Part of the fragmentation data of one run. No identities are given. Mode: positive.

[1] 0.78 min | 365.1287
mz,intensity
255.0919,100
245.9722,83
363.2061,82
334.0222,73
284.0171,67
185.8068,65
251.1244,61
245.0367,59
272.2935,58
218.8781,53

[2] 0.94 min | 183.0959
mz,intensity
183.0997,100
125.0600,26
141.9591,23
159.9696,22
165.0996,17
141.0618,16
181.0549,15
141.8951,14
97.9693,13
143.9568,11
139.9859,11
181.0852,11
123.0847,10
153.0179,10
151.0326,10
113.9662,9
160.9675,9
164.2133,6

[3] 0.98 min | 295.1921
mz,intensity
183.0941,100
257.2476,49
165.0918,43
293.1149,38
253.2198,37
293.1720,37
120.0759,34
235.1346,33
274.9239,31
278.9547,30
228.8866,21
240.9505,21
255.9413,21
234.9942,19
255.2286,14
277.2090,10

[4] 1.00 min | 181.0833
mz,intensity
141.9612,100
114.9540,83
130.9683,79
114.0616,75
97.9636,71
179.0753,68
146.9293,57
156.0758,25

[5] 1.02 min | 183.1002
mz,intensity
183.0997,100
181.0804,43
97.9690,38
159.9681,31
164.9611,23
139.9667,22
92.0362,21
161.9701,21
98.9675,20
125.9828,18
140.9669,18
166.2109,18
115.9805,17
141.9547,17
166.9507,16
125.0641,15
111.9500,12
123.0424,12
134.0198,10
113.9638,8
143.9553,8
141.9208,7

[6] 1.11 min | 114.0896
mz,intensity
114.0922,100
97.9600,28

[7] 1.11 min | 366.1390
mz,intensity
271.8730,100
253.1373,85
228.8203,83
331.0023,74
307.0254,67
348.9164,63
208.0124,61
348.8792,59
192.9329,46
239.2542,46
285.8277,43
193.1873,30
320.0681,30
235.8981,28
243.0993,22

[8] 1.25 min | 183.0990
mz,intensity
141.9570,100
183.0987,35
159.9669,31
126.0748,15
113.9603,14
161.0559,14
115.9658,13
97.9692,13
139.9648,13
170.0619,13
98.9734,12
155.0361,12
151.0767,11
181.1672,11
128.9651,10
140.9531,10
143.9614,9
151.0033,6

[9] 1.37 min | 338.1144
mz,intensity
338.1099,100
179.1634,45
261.3025,44
299.1670,40
199.0236,38
304.1517,38
290.0697,31
106.0617,23
255.9509,15

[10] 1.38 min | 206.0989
mz,intensity
188.0730,100
118.0677,85
189.0717,67
115.0523,51
132.0747,50
146.0611,47
121.8973,36
143.0710,34
128.0602,31
159.0939,31
118.0216,29
147.0646,23
188.1636,18
172.7848,12
145.9492,10

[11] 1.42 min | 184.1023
mz,intensity
141.9597,100
97.9686,59
128.9400,24
98.9851,24
160.9749,21
165.1250,21
159.9718,19
100.9292,18
162.9125,16
116.9687,15

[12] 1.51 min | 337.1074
mz,intensity
337.1054,100
91.0594,16
256.1354,16
299.1599,16
265.8130,15
313.9058,15
135.1189,15
311.0595,15
223.9748,14
183.1062,13
222.0429,13
321.3175,13
135.0495,12
225.1111,12
318.1019,12
230.9356,11
303.3016,11
309.0304,10
311.1754,10
142.9780,10
230.0291,8
213.8862,7

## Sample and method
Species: Homo sapiens
Mass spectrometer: maXis
Study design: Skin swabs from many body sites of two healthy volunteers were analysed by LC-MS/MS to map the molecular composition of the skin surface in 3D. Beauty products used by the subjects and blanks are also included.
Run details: clinical group: healthy; method: electrospray ionization (positive), C18 reverse phase, maXis Impact; material: skin swab; extract: ethanol-water (1:1)
Project: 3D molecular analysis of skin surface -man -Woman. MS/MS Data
